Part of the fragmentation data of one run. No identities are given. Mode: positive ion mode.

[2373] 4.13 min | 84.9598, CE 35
strong (>30%): 56.4451 56.9651 61.7174 66.9614 72.4191 80.9387

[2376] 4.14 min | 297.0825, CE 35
strong (>30%): 73.0473 91.0576 266.9994 281.0528 283.0314
medium (5-30%): 56.9205 74.8947 85.8735 87.8807 225.0427

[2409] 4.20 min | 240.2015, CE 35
strong (>30%): 58.4563 61.5657 64.8326 99.4133 115.3692 122.0027 127.4581 131.3886 139.1499 151.1968

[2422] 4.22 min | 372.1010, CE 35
strong (>30%): 73.0472 91.0579 285.0108 286.0111 356.0720
medium (5-30%): 74.0468 92.0572 268.9791 269.9792 355.0715

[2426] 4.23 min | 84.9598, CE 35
strong (>30%): 50.1489 51.3827 56.9650 61.9973 72.2205

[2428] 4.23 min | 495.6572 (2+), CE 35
strong (>30%): 136.0623 428.0385
medium (5-30%): 72.0812 257.1802 410.0271 412.2404 483.3132 495.6596 508.0055 563.2798

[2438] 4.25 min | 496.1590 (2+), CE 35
strong (>30%): 136.0623 428.0381
medium (5-30%): 72.0812 173.5332 412.2399 483.3127 484.3159 496.1604 508.0046 563.2792

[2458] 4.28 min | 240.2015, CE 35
strong (>30%): 64.0963 70.0714 74.0624 162.9586 220.0997 231.9260

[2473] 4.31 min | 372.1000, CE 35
strong (>30%): 73.0472 91.0579 285.0107 286.0109 356.0718
medium (5-30%): 74.0468 92.0573 92.0611 268.9792 269.9798

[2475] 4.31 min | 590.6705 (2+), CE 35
strong (>30%): 97.0288 138.0555 173.0927 302.1349 307.0667 388.6709
medium (5-30%): 144.0660 168.0661 239.1033 448.2051

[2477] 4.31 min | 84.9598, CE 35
strong (>30%): 63.3949 66.9973 67.0546 75.2785

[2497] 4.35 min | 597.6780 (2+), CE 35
strong (>30%): 97.0289 138.0556 173.0928 395.6785 605.2805
medium (5-30%): 144.0661 168.0662 186.0768 302.1359 516.2322

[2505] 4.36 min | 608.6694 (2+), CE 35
strong (>30%): 173.0927 426.9931
medium (5-30%): 128.0712 200.9331 249.0491 296.9549 302.1358 329.0160 347.0263 605.2802

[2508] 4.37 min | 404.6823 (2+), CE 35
strong (>30%): 128.0712 138.0555 173.0927
medium (5-30%): 126.0554 144.0662 173.1290 302.1352 356.0723 357.0694 516.2312

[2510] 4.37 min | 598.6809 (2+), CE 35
strong (>30%): 97.0289 138.0555 173.0927 396.1799
medium (5-30%): 144.0662 168.0661 302.1353 395.6786 605.2806 606.2831

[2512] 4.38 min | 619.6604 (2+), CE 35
strong (>30%): 426.9933
medium (5-30%): 173.5344 200.9333 249.0490 296.9544 329.0159 347.0267 427.9959 448.9767 812.3308

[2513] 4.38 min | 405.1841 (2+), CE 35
strong (>30%): 128.0712 138.0556 173.0928
medium (5-30%): 126.0555 144.0660 168.0662 302.1358 320.0717 357.0694 516.2338

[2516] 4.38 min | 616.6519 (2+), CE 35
strong (>30%): 138.0555 414.6523
medium (5-30%): 168.0658 173.5458 320.0725 379.1330 415.1537 442.9672 616.6551 643.2288

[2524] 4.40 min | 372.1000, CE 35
strong (>30%): 73.0472 91.0578 285.0109 286.0108 356.0720
medium (5-30%): 74.0468 74.0504 92.0572 268.9794 269.9791

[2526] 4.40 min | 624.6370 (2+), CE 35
strong (>30%): 97.0290 138.0555 328.8930
medium (5-30%): 144.0662 168.0660 173.0927 198.0455 346.9027 422.6393 458.9319

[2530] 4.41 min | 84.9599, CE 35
strong (>30%): 50.1855 55.6094 56.9649 63.5622 69.0921 70.4810 71.2112 73.2821 80.6287 81.0354

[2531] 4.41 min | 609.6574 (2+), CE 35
strong (>30%): 97.0291 138.0556 173.0928 200.9334 426.9931 427.9957
medium (5-30%): 128.0712 296.9553 302.1361 347.0267

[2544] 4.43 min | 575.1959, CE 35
strong (>30%): 298.0908 299.0944 300.0957
medium (5-30%): 138.0552 208.0588 226.0694 227.0730
weak (<5%): 67.9482 273.9431 341.4043

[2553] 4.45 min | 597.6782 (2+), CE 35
strong (>30%): 97.0289 138.0555 173.0927 395.6784 605.2804
medium (5-30%): 128.0712 168.0661 186.0767 302.1358 516.2323

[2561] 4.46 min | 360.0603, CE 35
strong (>30%): 140.1012 162.9345 234.2196 260.0439 303.7495 332.0663

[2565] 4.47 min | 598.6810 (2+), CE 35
strong (>30%): 97.0289 138.0555 173.0927
medium (5-30%): 128.0712 168.0663 186.0768 302.1351 396.1797 605.2803 606.2839

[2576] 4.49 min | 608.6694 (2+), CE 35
strong (>30%): 173.0927 426.9932
medium (5-30%): 138.0554 200.9333 249.0492 302.1359 329.0150 347.0263 516.2321 605.2802

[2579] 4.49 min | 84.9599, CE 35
strong (>30%): 57.6049 64.0488 74.3683 79.1262

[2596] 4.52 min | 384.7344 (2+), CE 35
strong (>30%): 70.0656 84.0813 86.0969 116.0712 328.1935 384.7362
medium (5-30%): 129.1027 136.0622 540.3168 653.4005

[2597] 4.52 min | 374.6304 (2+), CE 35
strong (>30%): 73.0472 84.0449 91.0576 102.0554 130.0503 202.0984 230.0934 287.0079 288.0090 358.0688

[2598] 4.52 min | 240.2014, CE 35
strong (>30%): 72.9012 84.0447 90.0174 99.0604 115.0199 169.8479

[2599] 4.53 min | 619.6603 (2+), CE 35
strong (>30%): 426.9931
medium (5-30%): 73.2443 138.0554 173.0926 200.9332 329.0163 347.0267 448.9754 627.2606 812.3368

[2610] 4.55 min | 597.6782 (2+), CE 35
strong (>30%): 97.0289 138.0555 173.0927 395.6786 605.2798
medium (5-30%): 144.0661 168.0662 186.0767 302.1357 516.2315

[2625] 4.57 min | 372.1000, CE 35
strong (>30%): 73.0473 91.0579 285.0108 286.0108 356.0721
medium (5-30%): 74.0468 92.0572 268.9794 269.9792 355.0712

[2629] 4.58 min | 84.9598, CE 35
strong (>30%): 50.0282 50.1008 60.8741 77.1943 78.2921

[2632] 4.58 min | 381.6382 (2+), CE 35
strong (>30%): 84.0449 102.0556 130.0505 168.0661 216.1136 345.1573 390.1791 502.1961
medium (5-30%): 148.0609 486.1771

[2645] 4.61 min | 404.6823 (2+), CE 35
strong (>30%): 128.0712 138.0556 173.0927
medium (5-30%): 84.0449 126.0555 144.0661 168.0661 239.1036 302.1357 516.2322

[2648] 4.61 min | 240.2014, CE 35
strong (>30%): 50.3760 53.2800 55.3149 62.6923 67.8520 109.9128 160.6538 170.5118 171.3340 240.2016

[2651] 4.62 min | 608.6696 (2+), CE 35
strong (>30%): 173.0927 426.9928
medium (5-30%): 138.0556 200.9329 239.1032 249.0486 296.9543 302.1358 347.0262 605.2786

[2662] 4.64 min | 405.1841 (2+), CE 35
strong (>30%): 128.0711 138.0555 173.0927
medium (5-30%): 126.0555 144.0662 168.0660 186.0769 239.1031 302.1352 516.2323

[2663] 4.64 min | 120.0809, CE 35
strong (>30%): 58.6862 58.8262 71.1999 73.3644 75.1375 90.0914 107.4888 113.0332

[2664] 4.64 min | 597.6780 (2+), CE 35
strong (>30%): 97.0289 138.0556 173.0927 395.6783 605.2811
medium (5-30%): 144.0660 168.0664 186.0768 302.1363 516.2314

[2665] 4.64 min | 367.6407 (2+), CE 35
strong (>30%): 84.0449 216.1140
medium (5-30%): 102.0552 130.0503 148.0609 168.0659 236.0784 345.1571 346.1607 362.1842

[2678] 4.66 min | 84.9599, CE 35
strong (>30%): 61.1550

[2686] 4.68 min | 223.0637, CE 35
strong (>30%): 209.0123 223.0647
medium (5-30%): 57.0702 73.0472 86.9711 91.0577 149.0237 149.9753 149.9922 150.0019

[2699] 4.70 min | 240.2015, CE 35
strong (>30%): 52.0523 107.1252 180.1538 222.0884 240.2020

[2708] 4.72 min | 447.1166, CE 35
strong (>30%): 73.0472 91.0579 149.0455 360.0313 361.0273
medium (5-30%): 167.0561 225.0437 343.0171 359.0297 431.0898

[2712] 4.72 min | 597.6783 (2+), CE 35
strong (>30%): 97.0289 138.0556 173.0928 395.6786 605.2808
medium (5-30%): 144.0661 186.0764 239.1040 302.1360 516.2324

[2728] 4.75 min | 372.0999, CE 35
strong (>30%): 73.0472 91.0578 285.0108 286.0107 356.0715
medium (5-30%): 74.0468 74.0503 92.0572 268.9795 269.9795

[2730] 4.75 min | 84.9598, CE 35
strong (>30%): 55.6953 56.9650 58.8773 62.4653 62.7288 70.2980 79.1801

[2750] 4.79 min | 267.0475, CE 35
strong (>30%): 67.6510 82.4406 85.8828 89.2602 189.7000 216.9007 267.0479

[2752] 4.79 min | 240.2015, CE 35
strong (>30%): 84.0811 93.9319 149.8344 209.1458 240.2024

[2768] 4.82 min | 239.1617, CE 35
strong (>30%): 57.0701 73.0470 76.9829 86.9750 98.8653 239.1626

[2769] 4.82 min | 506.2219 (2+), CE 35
strong (>30%): 126.0555 138.0555 168.0659 173.0927 204.0872
medium (5-30%): 128.0709 186.0767 239.1039 302.1362 605.2800

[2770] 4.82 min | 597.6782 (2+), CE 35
strong (>30%): 97.0289 138.0556 168.0661 173.0927 186.0767 302.1357 395.6779 605.2766
medium (5-30%): 462.2208 516.2305

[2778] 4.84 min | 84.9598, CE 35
strong (>30%): 51.6790 56.9650 57.8840 64.5678 74.6051

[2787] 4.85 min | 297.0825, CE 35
strong (>30%): 73.0470 91.0578 267.0001 281.0519 283.0318
medium (5-30%): 52.0236 80.9784 84.9141 225.0421

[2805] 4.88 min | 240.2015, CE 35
strong (>30%): 53.0599 149.9963 150.0070 151.0516 222.1874 238.0999 240.2014

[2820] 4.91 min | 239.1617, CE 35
strong (>30%): 91.0575 239.1626
medium (5-30%): 50.9803 62.8965 67.0393 132.9295 155.0113 189.9255

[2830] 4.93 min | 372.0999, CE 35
strong (>30%): 73.0472 91.0579 285.0105 286.0107 356.0721
medium (5-30%): 74.0468 74.0504 92.0572 268.9793 269.9792

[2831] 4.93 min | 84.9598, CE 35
strong (>30%): 68.5020 70.4365 78.1904

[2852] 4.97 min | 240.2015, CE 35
strong (>30%): 62.9668 70.0979 198.1137 208.7527 240.2029

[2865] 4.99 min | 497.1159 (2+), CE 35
strong (>30%): 136.0624 428.0386
medium (5-30%): 130.0503 173.5461 177.0335 261.1288 293.0997 348.0717 437.1548 566.1964

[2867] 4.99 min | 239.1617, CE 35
strong (>30%): 239.1628
medium (5-30%): 54.9585 57.0701 68.9276 87.9985 211.1857

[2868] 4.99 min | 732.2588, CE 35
strong (>30%): 345.1321
medium (5-30%): 158.8635 254.9573 284.1157 300.9204 327.1215 482.0714 525.0336 670.8302 732.2628

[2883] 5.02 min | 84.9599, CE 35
strong (>30%): 50.1351 54.8136 58.8607 69.2989

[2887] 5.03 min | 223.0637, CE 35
strong (>30%): 73.0471 149.0237 209.0126 223.0645
medium (5-30%): 73.0287 82.0273 91.0577

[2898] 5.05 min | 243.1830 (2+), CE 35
strong (>30%): 102.0918 123.1173 243.1838 302.1971
medium (5-30%): 62.0604 81.0703 84.0812 86.0968 424.3080
weak (<5%): 95.0859

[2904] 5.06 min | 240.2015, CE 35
strong (>30%): 57.8937 62.9808 65.4783 93.3735 97.0735 97.5171 216.3773

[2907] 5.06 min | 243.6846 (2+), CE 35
strong (>30%): 102.0918 302.1973
medium (5-30%): 62.0604 81.0704 84.0447 84.0810 86.0967 123.1174 243.6852 424.3058

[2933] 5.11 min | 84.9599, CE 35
strong (>30%): 61.6343 61.8112 65.2809 67.0545

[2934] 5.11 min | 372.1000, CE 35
strong (>30%): 73.0472 91.0578 285.0106 286.0109 356.0714
medium (5-30%): 74.0468 92.0573 92.0610 268.9786 269.9795

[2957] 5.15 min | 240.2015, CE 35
strong (>30%): 50.8098 59.5327 60.4753 96.6723 107.3156 150.1277 168.2774 173.5364 189.5972 240.2032

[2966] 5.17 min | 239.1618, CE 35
strong (>30%): 70.1033 162.9960 239.1626
medium (5-30%): 66.9166

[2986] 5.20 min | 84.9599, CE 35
strong (>30%): 50.1631 51.6839 53.8321 54.2143 55.2003 56.6477 60.1481 75.6617 76.9191 77.6383

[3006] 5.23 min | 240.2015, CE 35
strong (>30%): 52.1809 61.3122 63.8873 64.2498 76.8082 102.1558 120.1616 198.5149 203.3695 240.2018

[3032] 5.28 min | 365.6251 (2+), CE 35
strong (>30%): 84.0449 130.0504 178.0730
medium (5-30%): 102.0555 120.0449 148.0610 168.0661 214.0716 297.1105 454.1486

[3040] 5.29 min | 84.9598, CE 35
strong (>30%): 53.8597 58.7407 63.1507 67.5537 77.4326

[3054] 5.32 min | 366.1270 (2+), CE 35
strong (>30%): 84.0448 130.0505 178.0730
medium (5-30%): 102.0555 120.0449 148.0609 168.0660 214.0719 297.1106 454.1498

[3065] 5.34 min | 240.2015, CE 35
strong (>30%): 64.9453 98.9726 126.3985 156.2849 173.5365
medium (5-30%): 155.0496

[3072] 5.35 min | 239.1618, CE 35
strong (>30%): 69.9863 73.0471 179.0768 239.1627
medium (5-30%): 53.9785 60.0241 70.0995 93.9587 99.9732

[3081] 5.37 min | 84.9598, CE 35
strong (>30%): 53.0801 57.4216 59.3368 59.3544 64.6140 66.4372

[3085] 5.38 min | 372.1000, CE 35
strong (>30%): 73.0472 91.0579 285.0107 286.0106 356.0717
medium (5-30%): 74.0466 92.0573 268.9796 269.9792 355.0712

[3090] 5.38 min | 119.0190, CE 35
strong (>30%): 61.9479 86.9931 91.0546 105.0035

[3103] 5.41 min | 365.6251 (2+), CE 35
strong (>30%): 84.0448 130.0506 178.0730
medium (5-30%): 102.0552 120.0448 148.0609 168.0662 173.5468 295.0951 297.1108

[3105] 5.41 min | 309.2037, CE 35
strong (>30%): 173.5465 309.2040
medium (5-30%): 92.7850 125.5671 127.0109 134.3592 149.4606 152.5154 184.3336 251.1650

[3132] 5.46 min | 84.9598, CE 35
strong (>30%): 50.2303 56.9652 59.3385 67.7954

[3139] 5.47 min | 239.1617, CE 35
strong (>30%): 73.0472 130.8534 132.1367 133.0866 200.0581 207.8343 239.1623

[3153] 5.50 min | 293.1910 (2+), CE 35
strong (>30%): 81.0704 102.0918 123.1173 145.0505 149.0240 193.1392 202.1081 293.1920
medium (5-30%): 62.0603 193.6407

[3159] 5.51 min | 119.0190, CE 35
strong (>30%): 52.1150 54.6049 59.1697 64.1611 91.0547 92.7116

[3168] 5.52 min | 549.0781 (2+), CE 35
strong (>30%): 136.0624
medium (5-30%): 159.0591 177.0338 312.0506 330.0610 428.0395 500.0922 549.0820 590.1566 670.1223

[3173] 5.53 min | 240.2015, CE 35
strong (>30%): 50.5520 82.7008 92.8255 104.5425 118.9989 176.7249 177.5904 196.7514 208.8888 225.9529

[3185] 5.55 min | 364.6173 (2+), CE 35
strong (>30%): 84.0449 102.0554 130.0506 295.0949
medium (5-30%): 148.0612 168.0664 176.0574 187.1084 313.1056 341.1003

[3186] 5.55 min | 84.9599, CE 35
strong (>30%): 51.3286 52.8414 56.9650

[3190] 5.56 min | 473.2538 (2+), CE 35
strong (>30%): 86.0969 185.1655 213.1608 733.3491
medium (5-30%): 72.0812 254.1255 473.2560 517.2748 618.3228 734.3536

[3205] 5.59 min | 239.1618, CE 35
strong (>30%): 73.0473 89.0600 133.0864 239.1625
medium (5-30%): 149.8824 162.1202

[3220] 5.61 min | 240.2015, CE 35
strong (>30%): 51.9886 112.1539 127.0040 135.9784 160.1826 173.9509 240.2025

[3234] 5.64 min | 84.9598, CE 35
strong (>30%): 56.9650 67.5253 80.3815

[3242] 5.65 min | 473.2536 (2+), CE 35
strong (>30%): 86.0967 155.6558 185.1653 257.9205 520.6919 555.6790 601.6801 617.2156 625.9362 733.3484

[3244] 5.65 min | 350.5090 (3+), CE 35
strong (>30%): 70.0654 72.0811 88.0397 120.0812 173.5359 175.1192 187.1083 246.1573 418.2144 418.7165

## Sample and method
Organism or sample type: Vibrio cholerae
MS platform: Thermo Fusion Orbitrap
Strain: N16961 background
Material: bacterial cells
Method: rp pos
Sample: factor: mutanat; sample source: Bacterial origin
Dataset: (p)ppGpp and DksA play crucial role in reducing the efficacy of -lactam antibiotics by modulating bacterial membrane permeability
